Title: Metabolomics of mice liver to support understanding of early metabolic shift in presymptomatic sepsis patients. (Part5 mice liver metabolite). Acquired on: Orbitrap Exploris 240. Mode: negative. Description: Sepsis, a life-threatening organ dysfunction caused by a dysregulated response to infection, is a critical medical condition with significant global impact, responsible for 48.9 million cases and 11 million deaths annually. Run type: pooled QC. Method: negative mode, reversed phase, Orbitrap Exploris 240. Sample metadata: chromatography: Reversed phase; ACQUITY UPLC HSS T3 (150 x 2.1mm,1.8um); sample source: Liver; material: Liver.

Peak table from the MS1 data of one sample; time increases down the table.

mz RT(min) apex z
285.853 1.68 5.0e4 -
130.936 1.68 4.8e4 -
249.055 1.68 4.8e4 -
155.910 1.68 4.2e4 -
163.897 1.68 4.1e4 -
134.895 1.68 4.1e4 -
121.905 1.68 3.9e4 -
169.907 1.71 6.6e4 -
209.834 1.72 1.9e5 -
187.874 1.72 1.7e5 -
199.899 1.72 1.5e5 -
189.871 1.72 1.1e5 -
226.901 1.72 6.8e4 -
145.881 1.72 5.3e4 -
236.930 1.73 8.2e4 -
242.887 1.73 5.7e4 -
102.934 1.74 7.3e4 -
231.871 1.74 6.7e4 -
201.136 1.75 1.6e5 -
180.900 1.75 1.3e5 -
336.859 1.75 1.2e5 -
179.936 1.75 1.1e5 -
465.787 1.75 9.2e4 -
257.914 1.75 6.6e4 -
344.866 1.75 6.5e4 1
494.790 1.75 4.7e4 1
453.786 1.75 4.5e4 1
334.838 1.75 4.3e4 -
182.897 1.75 4.2e4 -
307.856 1.76 1.2e5 -
511.793 1.76 1.1e5 -
656.715 1.76 5.6e4 -
338.859 1.76 5.4e4 -
196.073 1.76 4.0e4 -
275.880 1.76 4.0e4 -
230.115 1.78 1.7e5 -
219.863 1.78 1.7e5 -
223.902 1.78 1.3e5 -
153.913 1.78 1.3e5 -
303.913 1.78 7.3e4 -
252.916 1.78 5.8e4 -
352.853 1.78 5.5e4 -
315.864 1.78 4.8e4 -
463.794 1.78 4.5e4 -
240.872 1.78 4.5e4 -
157.863 1.78 4.3e4 -
163.941 1.79 1.6e5 -
123.902 1.79 1.5e5 -
238.875 1.79 1.4e5 -
213.873 1.79 1.2e5 -
123.878 1.79 1.0e5 -
293.885 1.79 9.7e4 -
133.907 1.79 9.6e4 -
148.879 1.79 9.0e4 -
248.904 1.79 8.4e4 -
143.884 1.79 7.5e4 -
275.918 1.79 7.1e4 -
91.912 1.79 6.9e4 -
119.908 1.79 5.6e4 -
210.879 1.79 5.5e4 -
220.909 1.79 5.4e4 -
230.843 1.79 5.3e4 -
122.894 1.79 4.8e4 -
254.982 1.80 6.9e4 -
304.869 1.81 2.2e5 1
143.935 1.81 1.4e5 -
213.918 1.81 9.1e4 -
276.913 1.81 8.7e4 -
278.910 1.81 7.9e4 -
103.920 1.81 7.3e4 -
203.890 1.81 5.4e4 -
175.942 1.81 5.4e4 -
277.984 1.81 5.0e4 -
146.931 1.81 4.5e4 -
87.925 1.81 3.9e4 -
400.055 1.83 2.9e5 -
270.010 1.83 2.8e5 -
361.136 1.83 2.5e5 -
446.061 1.83 2.4e5 -
240.937 1.83 2.2e5 -
251.973 1.83 1.8e5 -
242.934 1.83 1.3e5 -
582.866 1.83 1.2e5 1
252.962 1.83 1.2e5 -
374.987 1.83 1.1e5 -
318.953 1.83 1.1e5 -
307.000 1.83 1.1e5 -
158.908 1.83 8.7e4 -
373.927 1.83 8.2e4 -
258.999 1.83 8.2e4 -
653.940 1.83 7.3e4 -
273.972 1.83 7.2e4 -
242.015 1.83 5.3e4 -
299.919 1.83 5.2e4 -
157.931 1.83 5.1e4 -
185.947 1.83 5.0e4 -
303.005 1.83 4.7e4 -
378.929 1.83 4.5e4 -
407.932 1.83 4.2e4 -
417.938 1.83 4.0e4 -
89.941 1.83 3.9e4 -
276.139 1.84 1.9e5 -
126.881 1.84 1.4e5 -
164.836 1.84 1.2e5 -
128.878 1.84 9.6e4 -
183.848 1.84 8.1e4 -
349.867 1.84 6.6e4 1
339.838 1.84 6.1e4 -
416.142 1.84 4.2e4 -
193.877 1.84 3.9e4 -
348.859 1.85 1.8e5 -
136.910 1.85 1.1e5 -
138.907 1.85 4.1e4 -
134.988 1.86 9.3e4 -
711.220 1.86 9.2e4 1
665.215 1.86 8.9e4 1
162.893 1.86 4.9e4 -
461.794 1.86 4.2e4 -
229.874 1.88 2.1e5 -
381.091 1.88 7.9e4 -
348.026 1.89 8.0e4 -
293.885 1.89 6.1e4 -
326.830 1.89 4.2e4 -
272.173 1.91 2.0e5 1
170.871 1.91 1.2e5 -
172.868 1.91 8.5e4 -
303.913 1.91 5.9e4 -
238.858 1.91 4.8e4 -
221.947 1.91 4.7e4 -
173.093 1.91 4.5e4 -
219.863 1.92 1.2e5 -
239.903 1.92 1.1e5 -
187.861 1.92 7.5e4 -
231.871 1.92 7.2e4 -
185.845 1.92 5.8e4 -
189.858 1.92 5.3e4 -
305.992 1.93 9.7e4 -
258.978 1.93 9.1e4 -
304.984 1.93 8.8e4 -
128.035 1.93 8.1e4 -
170.833 1.94 1.0e5 -
168.836 1.94 6.3e4 -
172.830 1.94 5.6e4 -
259.816 1.94 4.2e4 -
309.041 1.95 2.7e5 1
281.046 1.95 1.7e5 1
136.863 1.95 1.5e5 -
350.971 1.95 1.5e5 -
325.970 1.95 1.4e5 1
357.907 1.95 1.1e5 -
335.999 1.95 9.8e4 -
159.869 1.95 6.6e4 -
376.136 1.95 5.5e4 -
377.948 1.95 4.4e4 -
178.880 1.95 4.0e4 -
157.872 1.96 2.4e5 -
315.941 1.96 2.3e5 1
395.953 1.96 2.1e5 1
405.982 1.96 1.3e5 -
239.077 1.96 7.6e4 -
437.919 1.96 7.5e4 -
483.925 1.96 6.3e4 -
331.199 1.96 5.0e4 -
438.926 1.96 4.9e4 -
344.956 1.96 4.8e4 -
376.920 1.96 4.2e4 -
256.955 1.97 9.9e4 -
255.822 1.99 1.0e5 -
219.845 2.00 2.2e5 -
221.842 2.00 1.5e5 -
257.819 2.00 1.0e5 -
283.856 2.00 8.6e4 -
199.805 2.00 7.7e4 -
119.908 2.00 7.1e4 -
230.843 2.00 6.2e4 -
163.847 2.01 2.2e5 -
129.936 2.01 2.1e5 -
161.850 2.01 2.0e5 -
209.834 2.01 1.8e5 -
219.863 2.01 1.6e5 -
129.867 2.01 1.3e5 -
195.811 2.01 1.1e5 -
238.875 2.01 1.1e5 -
123.878 2.01 8.4e4 -
228.846 2.01 8.0e4 -
144.923 2.01 7.8e4 -
148.879 2.01 7.5e4 -
293.885 2.01 7.4e4 -
165.844 2.01 7.3e4 -
85.947 2.01 6.5e4 -
210.879 2.01 5.0e4 -
352.854 2.01 4.7e4 -
145.881 2.01 4.7e4 -
285.853 2.01 4.0e4 -
242.887 2.01 4.0e4 -
179.842 2.01 3.9e4 -
240.872 2.01 3.9e4 -
189.871 2.02 1.2e5 -
153.913 2.02 1.1e5 -
133.907 2.02 8.3e4 -
141.912 2.02 4.2e4 -
187.874 2.03 1.6e5 -
199.899 2.03 1.4e5 -
123.902 2.03 1.2e5 -
213.873 2.03 8.2e4 -
143.884 2.03 7.0e4 -
248.904 2.03 6.7e4 -
265.890 2.03 6.6e4 -
91.912 2.03 6.0e4 -
303.913 2.03 5.5e4 -
169.907 2.03 5.3e4 -
265.851 2.03 5.1e4 -
656.715 2.03 5.0e4 -
252.916 2.03 4.8e4 -
275.919 2.05 5.4e4 -
213.889 2.07 2.9e5 -
201.957 2.07 1.2e5 -
157.968 2.07 7.3e4 -
172.947 2.07 5.2e4 -
215.886 2.08 1.9e5 -
229.952 2.08 1.9e5 -
203.014 2.08 1.2e5 -
183.947 2.08 9.8e4 -
185.963 2.08 9.4e4 -
234.976 2.08 7.7e4 -
242.979 2.08 7.2e4 -
201.038 2.08 6.6e4 -
375.918 2.08 6.2e4 -
221.012 2.08 6.2e4 -
115.021 2.08 6.2e4 -
410.887 2.08 5.6e4 -
196.957 2.08 4.3e4 -
390.906 2.08 3.9e4 -
232.976 2.10 2.6e5 -
227.937 2.10 2.3e5 -
268.978 2.10 2.0e5 1
187.978 2.10 1.9e5 -
188.949 2.10 1.8e5 -
313.005 2.10 1.6e5 -
229.972 2.10 1.6e5 -
332.900 2.10 1.2e5 -
144.959 2.10 1.2e5 -
464.943 2.10 9.4e4 1
180.917 2.10 9.2e4 -
87.009 2.10 7.8e4 -
376.927 2.10 7.1e4 -
227.973 2.10 7.0e4 -
188.921 2.10 6.6e4 -
267.944 2.10 6.2e4 -
71.014 2.10 6.1e4 -
535.830 2.10 5.7e4 1
214.897 2.10 5.2e4 -
322.872 2.10 4.8e4 -
92.034 2.10 4.3e4 -
216.894 2.10 4.3e4 -
240.983 2.10 4.1e4 -
244.968 2.11 2.3e5 -
346.880 2.11 1.9e5 -
155.952 2.11 1.9e5 -
420.916 2.11 1.3e5 1
199.978 2.11 1.2e5 -
377.898 2.11 8.4e4 1
392.886 2.11 8.0e4 1
169.899 2.11 7.3e4 -
99.926 2.11 7.1e4 -
143.952 2.11 4.7e4 -
233.947 2.12 1.4e5 -
262.909 2.12 8.2e4 -
179.928 2.12 7.2e4 -
189.957 2.12 5.7e4 -
367.869 2.12 5.7e4 -
256.911 2.12 5.5e4 -
262.087 2.12 4.2e4 -
258.909 2.12 4.2e4 -
264.912 2.12 4.2e4 -
102.949 2.13 2.7e5 -
223.918 2.13 1.7e5 -
334.880 2.13 9.7e4 -
260.909 2.13 6.5e4 -
259.910 2.13 6.1e4 -
422.896 2.13 6.0e4 -
225.915 2.13 5.7e4 -
537.808 2.13 5.2e4 -
339.838 2.13 5.1e4 -
412.867 2.13 4.2e4 -
261.910 2.13 3.9e4 -
379.877 2.14 7.8e4 1
369.848 2.14 5.8e4 -
244.130 2.16 1.7e5 -
352.013 2.19 7.6e4 -
362.042 2.19 5.5e4 -
173.093 2.19 4.7e4 -
341.984 2.20 9.1e4 -
133.907 2.20 8.7e4 -
102.934 2.20 7.2e4 -
343.981 2.20 5.6e4 -
201.957 2.25 2.2e5 -
173.926 2.25 2.0e5 -
85.947 2.25 1.6e5 -
119.908 2.25 1.6e5 -
157.968 2.25 1.4e5 -
101.934 2.25 1.2e5 -
99.926 2.25 9.9e4 -
115.921 2.25 9.8e4 -
173.962 2.25 9.6e4 -
243.968 2.25 8.3e4 -
134.895 2.25 7.5e4 1
163.897 2.25 6.3e4 -
121.904 2.25 5.5e4 -
98.939 2.25 4.9e4 -
102.934 2.27 7.4e4 -
123.902 2.28 1.6e5 -
315.864 2.28 4.0e4 -
133.907 2.29 1.0e5 -
143.935 2.30 9.9e4 -
155.874 2.33 2.8e5 -
148.044 2.33 2.3e5 -
396.012 2.33 1.8e5 -
282.937 2.33 1.8e5 -
360.953 2.33 1.5e5 1
293.975 2.33 1.5e5 -
272.909 2.33 1.4e5 -
451.905 2.33 1.1e5 -
274.906 2.33 1.0e5 -
248.976 2.33 9.5e4 -
134.988 2.33 8.9e4 -
164.836 2.33 8.2e4 -
614.838 2.33 7.6e4 1
310.882 2.33 7.2e4 -
170.833 2.33 7.1e4 -
301.982 2.33 6.7e4 -
350.925 2.33 5.9e4 -
283.946 2.33 5.9e4 -
284.934 2.33 5.8e4 -
406.959 2.33 5.5e4 -
308.885 2.33 5.4e4 -
172.830 2.33 5.2e4 -
187.861 2.33 5.0e4 -
168.836 2.33 4.9e4 -
338.972 2.33 4.8e4 -
229.937 2.33 4.4e4 -
410.902 2.33 4.1e4 -
183.848 2.33 4.0e4 -
157.872 2.34 1.8e5 -
126.881 2.34 1.0e5 -
128.878 2.34 6.8e4 -
339.838 2.34 4.2e4 -
210.884 2.34 3.9e4 -
285.874 2.39 7.4e4 -
102.934 2.39 7.0e4 -
235.076 2.39 6.9e4 -
210.879 2.39 6.9e4 -
295.903 2.39 6.6e4 -
305.932 2.39 6.3e4 -
115.004 2.39 5.4e4 -
119.908 2.40 6.8e4 -
287.871 2.40 4.4e4 -
277.937 2.40 4.0e4 -
134.865 2.44 2.9e5 -
231.871 2.44 7.2e4 -
344.866 2.45 5.2e4 -
187.861 2.46 4.6e4 -
183.848 2.46 4.5e4 -
359.995 2.46 3.9e4 -
229.874 2.47 2.1e5 -
219.845 2.47 2.1e5 -
221.842 2.47 1.4e5 -
258.182 2.47 1.2e5 -
257.819 2.47 9.7e4 -
255.822 2.47 8.2e4 -
256.955 2.47 6.4e4 -
265.851 2.47 5.4e4 -
275.880 2.47 4.3e4 -
163.847 2.50 2.8e5 -
209.834 2.50 2.3e5 -
144.923 2.50 2.0e5 -
173.926 2.50 2.0e5 -
197.808 2.50 1.7e5 -
119.908 2.50 1.6e5 -
85.947 2.50 1.6e5 -
195.811 2.50 1.3e5 -
228.846 2.50 9.8e4 -
101.934 2.50 8.6e4 -
165.844 2.50 8.4e4 -
171.947 2.50 7.8e4 -
115.921 2.50 6.9e4 -
99.926 2.50 6.9e4 -
199.805 2.50 6.9e4 -
134.895 2.50 6.1e4 -
121.905 2.50 5.8e4 -
163.897 2.50 5.4e4 -
130.936 2.50 4.9e4 -
203.844 2.50 4.3e4 -
129.867 2.53 1.7e5 -
283.856 2.53 7.6e4 -
150.877 2.53 4.0e4 -
179.842 2.53 3.9e4 -
148.879 2.57 1.0e5 -
216.871 2.57 4.4e4 -
155.874 2.60 2.1e5 -
